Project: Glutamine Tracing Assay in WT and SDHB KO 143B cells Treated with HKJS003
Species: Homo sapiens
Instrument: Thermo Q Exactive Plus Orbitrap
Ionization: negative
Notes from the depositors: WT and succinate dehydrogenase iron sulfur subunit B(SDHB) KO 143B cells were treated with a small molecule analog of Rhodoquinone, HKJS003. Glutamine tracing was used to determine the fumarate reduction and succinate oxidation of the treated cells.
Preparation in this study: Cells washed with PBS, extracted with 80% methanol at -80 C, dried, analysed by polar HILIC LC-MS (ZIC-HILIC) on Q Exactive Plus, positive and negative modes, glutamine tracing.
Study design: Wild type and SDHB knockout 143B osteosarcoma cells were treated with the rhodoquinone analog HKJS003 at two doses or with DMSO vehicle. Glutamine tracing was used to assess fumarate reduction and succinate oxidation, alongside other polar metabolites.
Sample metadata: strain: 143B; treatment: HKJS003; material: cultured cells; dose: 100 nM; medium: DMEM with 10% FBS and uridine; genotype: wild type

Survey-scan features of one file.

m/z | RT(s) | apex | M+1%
144.110 | 619 | 8.9e4 | -
99.044 | 619 | 7.3e4 | -
153.091 | 619 | 6.9e4 | -
286.119 | 620 | 2.3e5 | -
287.116 | 621 | 1.3e5 | -
184.062 | 622 | 5.1e5 | -
216.089 | 622 | 5.0e5 | -
117.019 | 622 | 4.9e5 | -
190.073 | 622 | 4.8e5 | -
214.073 | 622 | 4.7e5 | -
164.046 | 622 | 4.6e5 | -
210.078 | 622 | 4.5e5 | -
201.078 | 622 | 4.4e5 | -
158.046 | 622 | 4.2e5 | -
135.030 | 622 | 4.0e5 | -
188.057 | 622 | 3.9e5 | -
213.089 | 622 | 3.8e5 | -
178.061 | 622 | 3.6e5 | -
183.067 | 622 | 3.6e5 | -
191.057 | 622 | 3.5e5 | -
228.089 | 622 | 3.3e5 | -
174.078 | 622 | 3.3e5 | -
205.073 | 622 | 3.3e5 | -
139.050 | 622 | 3.2e5 | -
161.082 | 622 | 3.2e5 | -
200.057 | 622 | 3.1e5 | -
225.089 | 622 | 3.0e5 | -
146.054 | 622 | 3.0e5 | -
203.093 | 622 | 3.0e5 | -
196.062 | 622 | 2.8e5 | -
132.019 | 622 | 2.8e5 | -
119.060 | 622 | 2.8e5 | -
176.046 | 622 | 2.7e5 | -
193.073 | 622 | 2.7e5 | -
159.030 | 622 | 2.6e5 | -
204.089 | 622 | 2.5e5 | -
162.078 | 622 | 2.5e5 | -
169.051 | 622 | 2.5e5 | -
199.073 | 622 | 2.4e5 | -
243.100 | 622 | 2.4e5 | -
177.041 | 622 | 2.4e5 | -
143.036 | 622 | 2.3e5 | -
229.084 | 622 | 2.2e5 | -
185.046 | 622 | 2.2e5 | -
199.062 | 622 | 2.2e5 | -
142.040 | 622 | 2.2e5 | -
211.073 | 622 | 2.1e5 | -
241.084 | 622 | 2.1e5 | -
237.089 | 622 | 2.1e5 | -
158.071 | 622 | 2.0e5 | -
213.078 | 622 | 1.9e5 | -
176.082 | 622 | 1.9e5 | -
226.073 | 622 | 1.9e5 | -
176.057 | 622 | 1.9e5 | -
182.047 | 622 | 1.8e5 | -
132.039 | 622 | 1.8e5 | -
212.057 | 622 | 1.7e5 | -
149.054 | 622 | 1.7e5 | -
170.046 | 622 | 1.6e5 | -
217.073 | 622 | 1.6e5 | -
215.093 | 622 | 1.6e5 | -
218.068 | 622 | 1.6e5 | -
242.105 | 622 | 1.6e5 | -
117.045 | 622 | 1.5e5 | -
148.062 | 622 | 1.5e5 | -
240.089 | 622 | 1.5e5 | -
244.084 | 622 | 1.5e5 | -
230.068 | 622 | 1.5e5 | -
219.088 | 622 | 1.5e5 | -
189.041 | 622 | 1.5e5 | -
190.062 | 622 | 1.4e5 | -
155.045 | 622 | 1.4e5 | -
180.041 | 622 | 1.4e5 | -
174.041 | 622 | 1.4e5 | -
227.105 | 622 | 1.4e5 | -
192.077 | 622 | 1.3e5 | -
146.046 | 622 | 1.3e5 | -
201.089 | 622 | 1.3e5 | -
220.084 | 622 | 1.3e5 | -
197.083 | 622 | 1.3e5 | -
246.100 | 622 | 1.3e5 | -
187.073 | 622 | 1.2e5 | -
269.116 | 622 | 1.2e5 | -
137.054 | 622 | 1.1e5 | -
167.057 | 622 | 1.1e5 | -
106.036 | 622 | 1.1e5 | -
164.065 | 622 | 1.1e5 | -
242.068 | 622 | 1.1e5 | -
271.095 | 622 | 1.0e5 | -
249.090 | 622 | 1.0e5 | -
217.084 | 622 | 1.0e5 | -
122.071 | 622 | 1.0e5 | -
257.080 | 622 | 9.8e4 | -
264.100 | 622 | 9.7e4 | -
106.048 | 622 | 9.4e4 | -
234.100 | 622 | 9.2e4 | -
231.100 | 622 | 9.1e4 | -
282.111 | 622 | 8.7e4 | -
268.096 | 622 | 8.5e4 | -
239.069 | 622 | 8.1e4 | -
